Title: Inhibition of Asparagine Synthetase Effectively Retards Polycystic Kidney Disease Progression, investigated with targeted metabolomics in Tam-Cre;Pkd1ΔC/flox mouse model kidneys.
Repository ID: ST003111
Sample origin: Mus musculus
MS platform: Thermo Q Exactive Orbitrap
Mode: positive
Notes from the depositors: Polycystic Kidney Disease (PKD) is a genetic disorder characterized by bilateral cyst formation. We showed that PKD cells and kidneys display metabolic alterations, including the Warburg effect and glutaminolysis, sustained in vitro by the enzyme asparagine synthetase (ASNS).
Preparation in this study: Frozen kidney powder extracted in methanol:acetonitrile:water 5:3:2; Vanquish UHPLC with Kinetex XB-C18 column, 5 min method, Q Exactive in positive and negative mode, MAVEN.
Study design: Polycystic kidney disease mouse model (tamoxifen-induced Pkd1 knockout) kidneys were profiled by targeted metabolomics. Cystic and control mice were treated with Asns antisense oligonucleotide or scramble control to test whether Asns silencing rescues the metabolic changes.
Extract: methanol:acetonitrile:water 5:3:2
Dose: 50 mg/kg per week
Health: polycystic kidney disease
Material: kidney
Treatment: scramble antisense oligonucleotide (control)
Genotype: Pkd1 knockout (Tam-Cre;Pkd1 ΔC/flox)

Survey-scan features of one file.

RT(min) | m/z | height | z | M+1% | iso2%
2.36 | 709.167 | 2.5e5 | 1 | 46 | -
2.36 | 70.065 | 2.3e5 | - | - | -
2.36 | 686.464 | 2.1e5 | 3 | 162 | -
2.36 | 72.081 | 1.9e5 | - | - | -
2.36 | 152.118 | 1.5e5 | - | - | -
2.36 | 700.467 | 1.3e5 | - | - | -
2.36 | 125.107 | 1.3e5 | - | - | -
2.36 | 166.117 | 1.3e5 | - | - | -
2.36 | 432.763 | 1.1e5 | - | - | -
2.36 | 650.447 | 1.0e5 | - | - | -
2.36 | 102.055 | 8.8e4 | - | - | -
2.36 | 256.300 | 8.1e4 | - | - | -
2.37 | 648.468 | 1.2e6 | 1 | 36 | -
2.37 | 69.049 | 1.0e6 | - | - | -
2.37 | 603.411 | 9.6e5 | 1 | 28 | -
2.37 | 69.488 | 7.3e5 | - | - | -
2.37 | 379.305 | 5.5e5 | 1 | 28 | -
2.37 | 646.453 | 4.8e5 | - | - | -
2.37 | 424.363 | 4.2e5 | - | - | -
2.37 | 100.040 | 4.0e5 | - | - | -
2.37 | 198.185 | 3.2e5 | - | - | -
2.37 | 378.321 | 2.6e5 | - | - | -
2.37 | 69.600 | 2.4e5 | - | - | -
2.37 | 422.347 | 1.9e5 | - | - | -
2.37 | 117.066 | 1.6e5 | - | - | -
2.37 | 102.092 | 1.6e5 | - | - | -
2.37 | 468.389 | 1.3e5 | - | - | -
2.37 | 316.248 | 1.1e5 | - | - | -
2.37 | 690.102 | 8.5e4 | - | - | -
2.37 | 343.211 | 8.2e4 | - | - | -
2.37 | 380.337 | 9.8e5 | 1 | 22 | -
2.37 | 99.014 | 1.6e5 | - | - | -
2.37 | 67.042 | 8.9e4 | - | - | -
2.37 | 675.760 | 8.4e4 | - | - | -
2.38 | 559.384 | 1.7e6 | 1 | 32 | -
2.38 | 308.279 | 1.3e6 | 1 | 18 | -
2.38 | 291.253 | 1.2e6 | 1 | 20 | -
2.38 | 239.664 | 5.3e5 | - | - | -
2.38 | 110.522 | 5.1e5 | - | - | -
2.38 | 657.113 | 4.5e5 | 3 | 81 | -
